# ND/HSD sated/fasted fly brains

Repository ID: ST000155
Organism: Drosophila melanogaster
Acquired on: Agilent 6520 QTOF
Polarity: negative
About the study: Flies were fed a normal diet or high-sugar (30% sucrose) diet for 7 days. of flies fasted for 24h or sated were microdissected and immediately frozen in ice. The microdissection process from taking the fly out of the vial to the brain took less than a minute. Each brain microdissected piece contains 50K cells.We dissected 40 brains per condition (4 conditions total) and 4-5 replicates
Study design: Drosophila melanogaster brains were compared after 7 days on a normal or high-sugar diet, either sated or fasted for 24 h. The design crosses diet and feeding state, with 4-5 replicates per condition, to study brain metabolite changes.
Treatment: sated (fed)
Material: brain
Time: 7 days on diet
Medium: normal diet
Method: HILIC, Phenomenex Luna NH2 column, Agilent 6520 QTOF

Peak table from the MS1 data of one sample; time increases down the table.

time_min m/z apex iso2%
13.20 384.992 1.9e3 -
13.20 255.004 1.8e3 -
13.20 490.951 1.1e3 -
13.20 544.934 1.0e3 -
13.20 207.010 1.0e3 -
13.20 413.036 9.8e2 -
13.21 199.011 3.5e3 -
13.21 548.984 1.8e3 -
13.21 228.975 1.7e3 -
13.21 95.018 1.5e3 -
13.21 194.983 1.4e3 -
13.21 136.978 1.2e3 -
13.21 283.308 1.1e3 -
13.21 354.900 8.1e2 -
13.23 127.001 2.1e3 -
13.23 650.872 1.0e3 -
13.23 517.950 8.3e2 -
13.25 411.989 2.2e3 -
13.25 143.021 2.0e3 -
13.25 183.006 1.7e3 -
13.25 422.991 1.6e3 -
13.25 428.017 1.1e3 -
13.25 227.202 1.0e3 -
13.25 626.867 8.3e2 -
13.28 492.902 1.9e3 -
13.28 458.907 1.8e3 -
13.28 238.962 1.5e3 -
13.28 484.982 1.3e3 -
13.28 362.902 1.1e3 -
13.28 346.933 9.4e2 -
13.28 442.988 9.4e2 -
13.28 691.974 8.8e2 -
13.28 444.899 8.6e2 -
13.28 92.928 8.5e2 -
13.30 340.988 2.8e3 -
13.30 548.945 1.4e3 -
13.30 490.912 1.2e3 -
13.30 538.837 1.0e3 -
13.31 60.018 1.2e3 -
13.31 206.966 8.5e2 -
13.33 99.006 2.0e3 -
13.33 466.951 2.0e3 -
13.33 652.857 1.1e3 -
13.33 628.865 1.1e3 -
13.33 594.810 1.1e3 -
13.33 592.841 1.0e3 -
13.33 280.900 8.4e2 -
13.33 564.856 8.3e2 -
13.35 358.943 2.1e3 -
13.35 174.955 1.1e3 -
13.35 320.900 8.4e2 -
13.36 392.936 3.3e3 -
13.36 384.949 1.8e3 -
13.36 652.842 1.1e3 -
13.38 320.974 2.1e3 -
13.38 302.948 2.0e3 -
13.38 328.898 2.0e3 -
13.38 264.929 8.5e2 -
13.40 157.123 2.3e3 -
13.40 638.940 1.2e3 -
13.40 824.733 9.3e2 -
13.40 330.991 9.3e2 -
13.40 353.947 8.0e2 -
13.41 262.938 2.0e3 -
13.41 288.969 1.3e3 -
13.41 674.836 1.0e3 -
13.41 482.867 9.0e2 -
13.41 257.044 8.0e2 -
13.43 286.902 2.2e3 -
13.43 238.959 1.8e3 -
13.43 556.940 1.3e3 -
13.43 612.804 1.2e3 -
13.43 451.081 8.6e2 -
13.45 136.937 2.2e3 -
13.45 177.984 1.6e3 -
13.45 154.062 1.6e3 -
13.45 306.024 1.2e3 -
13.45 540.910 1.1e3 -
13.46 164.974 1.9e3 -
13.46 434.858 1.6e3 -
13.46 360.986 1.4e3 -
13.46 155.946 8.9e2 -
13.48 258.986 1.9e3 -
13.48 410.900 1.6e3 -
13.48 556.796 9.2e2 -
13.50 340.990 1.9e3 -
13.50 227.203 1.2e3 -
13.51 376.905 2.0e3 -
13.51 516.853 1.2e3 -
13.51 173.957 1.0e3 -
13.51 217.003 8.3e2 -
13.53 408.910 1.2e3 -
13.53 350.867 9.0e2 -
13.55 352.862 2.8e3 -
13.55 320.973 1.5e3 -
13.55 354.858 1.4e3 -
13.55 492.894 1.1e3 -
13.55 156.986 9.3e2 -
13.55 486.888 8.6e2 -
13.55 248.895 8.0e2 -
13.56 262.943 2.2e3 -
13.56 562.803 1.2e3 -
13.56 442.988 9.4e2 -
13.56 176.044 9.0e2 -
13.56 662.766 8.3e2 -
13.58 824.723 1.1e3 -
13.58 546.833 1.0e3 -
13.60 350.871 1.1e3 -
13.63 152.938 1.8e3 -
13.63 326.908 1.3e3 -
13.63 506.832 1.3e3 -
13.63 512.829 1.0e3 -
13.65 222.931 2.0e3 -
13.65 506.839 1.3e3 -
13.65 1002.922 1.1e3 -
13.66 276.942 2.6e3 -
13.66 262.947 2.0e3 -
13.66 178.058 8.9e2 -
13.66 288.896 8.7e2 -
13.68 456.837 1.4e3 -
13.68 174.956 9.5e2 -
13.68 217.004 9.1e2 -
13.70 358.939 1.5e3 -
13.70 220.945 8.4e2 -
13.71 135.029 2.3e3 -
13.71 230.925 1.5e3 -
13.71 176.928 1.2e3 -
13.71 612.797 1.2e3 -
13.73 534.814 1.2e3 -
13.73 450.829 1.1e3 -
13.73 178.982 1.1e3 -
13.73 458.829 8.7e2 -
13.73 277.088 8.6e2 -
13.75 540.823 1.1e3 -
13.75 468.940 9.2e2 -
13.76 298.921 8.2e2 -
13.78 556.794 1.1e3 -
13.78 360.989 9.5e2 -
13.80 400.867 3.0e3 -
13.80 358.945 1.8e3 -
13.81 458.910 9.9e2 -
13.83 180.947 1.4e3 -
13.85 262.943 2.0e3 -
13.85 178.059 1.3e3 -
13.85 156.988 9.9e2 -
13.85 336.907 9.0e2 -
13.85 428.850 8.6e2 -
13.85 264.926 8.4e2 -
13.85 594.786 8.2e2 -
13.86 131.082 2.2e3 -
13.86 474.935 1.3e3 -
13.86 173.956 1.2e3 -
13.86 344.865 1.1e3 -
13.86 628.774 8.2e2 -
13.86 522.806 8.0e2 -
13.88 416.894 8.6e2 -
13.90 880.025 1.8e3 -
13.91 358.940 1.6e3 -
13.91 512.833 9.2e2 -
13.95 217.005 1.1e3 -
13.95 532.972 9.7e2 -
13.96 392.859 1.3e3 -
13.96 174.956 1.1e3 -
13.96 220.943 9.2e2 -
13.96 509.015 8.7e2 -
13.96 216.922 8.2e2 -
13.98 422.991 9.2e2 -
14.00 262.947 2.0e3 -
14.00 255.106 1.8e3 -
14.00 248.893 8.0e2 -
14.05 180.950 1.6e3 -
14.05 174.951 1.3e3 -
14.05 368.906 1.2e3 -
14.06 136.936 2.4e3 -
14.06 310.932 2.4e3 -
14.08 156.953 2.2e3 -
14.08 1000.951 1.3e3 -
14.08 989.983 1.1e3 -
14.08 247.985 9.8e2 -
14.08 336.960 8.3e2 -
14.10 989.975 1.3e3 -
14.10 238.955 1.2e3 -
14.10 990.476 1.1e3 -
14.11 978.987 2.1e3 -
14.11 440.874 9.5e2 -
14.11 158.952 8.6e2 -
14.13 336.905 1.2e3 -
14.13 258.927 8.4e2 -
14.16 556.801 9.9e2 -
14.16 136.965 8.7e2 -
14.18 392.932 1.1e3 -
14.18 986.961 8.4e2 -
14.20 216.921 8.2e2 -
14.23 975.961 1.3e3 -
14.23 292.893 9.2e2 -
14.25 964.972 1.8e3 -
14.26 220.943 1.1e3 -
14.30 262.945 1.4e3 -
14.30 691.973 8.6e2 -
14.30 238.901 8.5e2 -
14.33 310.929 1.9e3 -
14.33 336.899 1.0e3 -
14.36 286.905 2.0e3 -
14.36 337.081 1.8e3 -
14.36 345.013 1.7e3 -
14.36 344.956 9.5e2 -
14.38 254.959 3.1e3 -
14.38 440.863 1.1e3 -
14.41 180.947 1.6e3 -
14.43 334.895 3.3e3 -
14.43 246.898 2.5e3 -
14.45 174.955 1.8e3 -
14.45 238.898 1.1e3 -
14.46 286.901 2.4e3 -
14.46 230.925 2.0e3 -
14.46 152.935 1.2e3 -
14.46 1041.041 1.1e3 -
14.48 336.905 1.2e3 -
14.50 376.903 8.7e2 -
14.53 158.950 1.1e3 -
14.55 416.842 1.7e3 -
14.55 162.960 1.1e3 -
14.56 98.952 3.0e3 -
14.56 392.862 1.1e3 -
14.58 248.972 2.3e3 -
14.58 94.981 2.0e3 -
14.58 328.892 9.8e2 -
14.60 255.232 1.8e3 -
14.60 164.964 1.7e3 -
14.60 155.947 1.4e3 -
14.60 234.927 8.7e2 -
14.61 350.869 2.2e3 -
14.61 216.919 1.0e3 -
14.61 288.898 9.1e2 -
14.63 222.928 1.6e3 -
14.63 263.008 9.2e2 -
14.63 326.851 8.3e2 -
14.65 280.966 1.1e3 -
14.65 214.929 9.8e2 -
14.68 134.972 1.7e3 -
14.68 164.968 1.6e3 -
14.70 336.902 1.2e3 -
14.71 176.928 1.7e3 -
14.71 217.002 1.0e3 -
14.75 156.953 3.0e3 -
14.76 174.951 1.6e3 -
14.78 180.937 1.5e3 -
14.81 207.069 3.1e3 -
14.81 234.923 9.0e2 -
14.83 171.138 1.2e3 -
14.85 310.886 2.4e3 -
14.86 216.922 9.9e2 -
14.90 286.907 1.8e3 -
14.90 223.016 8.3e2 -
14.95 336.900 1.0e3 -
14.98 314.923 8.8e2 -
15.00 143.107 1.2e3 -
15.00 152.937 1.2e3 -
15.00 216.921 8.5e2 -
15.01 177.982 9.0e2 -
15.06 262.950 1.1e3 -
15.10 235.181 1.0e3 -
15.11 222.926 9.7e2 -
15.16 158.950 1.0e3 -
15.18 288.902 8.6e2 -
15.20 233.923 1.0e3 -
15.20 302.870 9.9e2 -
15.21 310.880 3.2e3 -
15.21 292.896 1.3e3 -
15.23 335.052 1.1e3 -
15.23 164.970 1.1e3 -
15.25 368.840 1.0e3 -
15.25 234.923 8.5e2 -
15.25 198.908 8.1e2 -
15.26 137.025 1.1e3 -
15.28 174.924 1.4e3 -
15.28 238.902 1.3e3 -
15.28 216.923 8.6e2 -
15.30 276.943 1.2e3 -
15.31 238.899 1.0e3 -
15.33 286.903 1.6e3 -
15.33 336.895 9.4e2 -
15.36 432.817 1.1e3 -
15.36 262.873 1.1e3 -
15.36 233.044 9.4e2 -
15.36 233.921 9.0e2 -
15.36 162.961 8.7e2 -
15.38 124.963 1.4e3 -
15.38 691.977 1.2e3 -
15.38 262.876 1.0e3 -
15.38 304.863 8.9e2 -
15.40 366.845 1.2e3 -
15.41 174.948 1.9e3 -
15.43 244.905 2.1e3 -
15.43 283.263 1.2e3 -
15.45 176.928 1.7e3 -
15.45 880.020 1.6e3 -
15.45 233.047 1.0e3 -
15.46 275.950 2.8e3 -
15.46 209.978 2.3e3 -
15.46 365.936 1.4e3 -
15.46 176.045 1.3e3 -
15.46 88.041 1.2e3 -
15.46 211.973 1.1e3 -
15.48 194.004 3.0e3 -
15.48 115.004 2.6e3 -
15.48 236.015 1.5e3 -
15.48 381.912 1.5e3 -
15.48 331.011 1.4e3 -
15.48 346.987 1.4e3 -
15.48 291.924 1.0e3 -
15.48 299.969 9.7e2 -
15.50 259.976 3.1e3 -
15.50 287.049 2.6e3 -
15.50 270.934 1.1e3 -
15.50 192.956 8.2e2 -
15.51 251.988 1.3e3 -
15.51 258.921 1.2e3 -
15.51 315.942 1.2e3 -
15.51 114.020 1.2e3 -
15.51 287.955 1.1e3 -
15.51 325.007 8.7e2 -
15.53 155.011 1.6e3 -
15.53 397.888 9.0e2 -
15.53 331.918 8.9e2 -
15.55 167.020 8.8e2 -
15.56 182.032 1.1e3 -
15.58 174.952 1.5e3 -
15.58 254.958 1.4e3 -
15.66 301.064 1.3e3 -
15.68 339.025 8.6e2 -
15.70 180.937 1.3e3 -
15.70 1030.014 9.1e2 -
15.70 208.061 8.1e2 -
15.71 289.965 2.6e3 -
15.71 255.233 1.6e3 -
15.71 305.939 1.3e3 -
15.71 301.971 1.1e3 -
15.71 220.938 1.0e3 -
15.71 395.929 9.5e2 -
15.71 270.880 8.5e2 -
15.73 273.992 2.0e3 -
15.73 225.986 1.1e3 -
15.73 196.911 9.8e2 -
15.73 375.019 9.6e2 -
15.73 270.928 8.9e2 -
15.73 313.982 8.1e2 -
15.75 223.993 2.1e3 -
15.75 208.021 1.8e3 -
15.75 174.949 1.7e3 -
15.75 329.957 1.1e3 -
15.75 143.107 1.0e3 -
15.75 250.029 8.5e2 -
15.76 315.083 1.4e3 -
15.76 152.933 9.5e2 -
15.76 411.905 8.8e2 -
15.78 578.009 1.6e3 -
15.78 292.900 8.3e2 -
15.78 379.946 8.1e2 -
15.80 562.035 2.4e3 -
15.80 196.917 8.3e2 -
15.81 286.910 9.3e2 -
15.81 684.083 8.7e2 -
15.85 174.953 1.6e3 -
15.85 154.058 9.9e2 -
15.86 150.940 1.2e3 -
15.86 198.959 8.4e2 -
15.88 156.948 2.0e3 -
15.90 270.878 1.2e3 -
15.90 195.082 8.4e2 -
15.91 214.933 1.7e3 -
15.95 286.905 9.9e2 -
16.01 705.992 2.0e3 -
16.01 254.959 1.5e3 -
16.01 176.928 1.1e3 -
16.01 150.937 1.1e3 -
16.01 192.955 9.6e2 -
16.01 448.787 9.4e2 -
16.05 174.948 1.7e3 -
16.05 292.895 1.1e3 -
16.06 156.987 1.7e3 -
16.06 196.910 1.2e3 -
16.06 302.869 1.1e3 -
16.06 270.875 9.8e2 -
16.08 260.880 2.0e3 -
16.08 262.875 1.7e3 -
16.08 366.844 1.3e3 -
16.08 398.794 8.5e2 -
16.10 278.851 1.4e3 -
16.10 1002.925 1.1e3 -
16.10 206.911 9.8e2 -
16.13 140.937 2.7e3 -
16.13 326.850 2.3e3 -
16.13 180.935 1.5e3 -
16.15 192.903 1.7e3 -
16.15 238.898 1.1e3 -
16.15 198.904 9.3e2 -
16.15 212.908 8.9e2 -
16.16 292.888 1.3e3 -
16.20 180.939 1.5e3 -
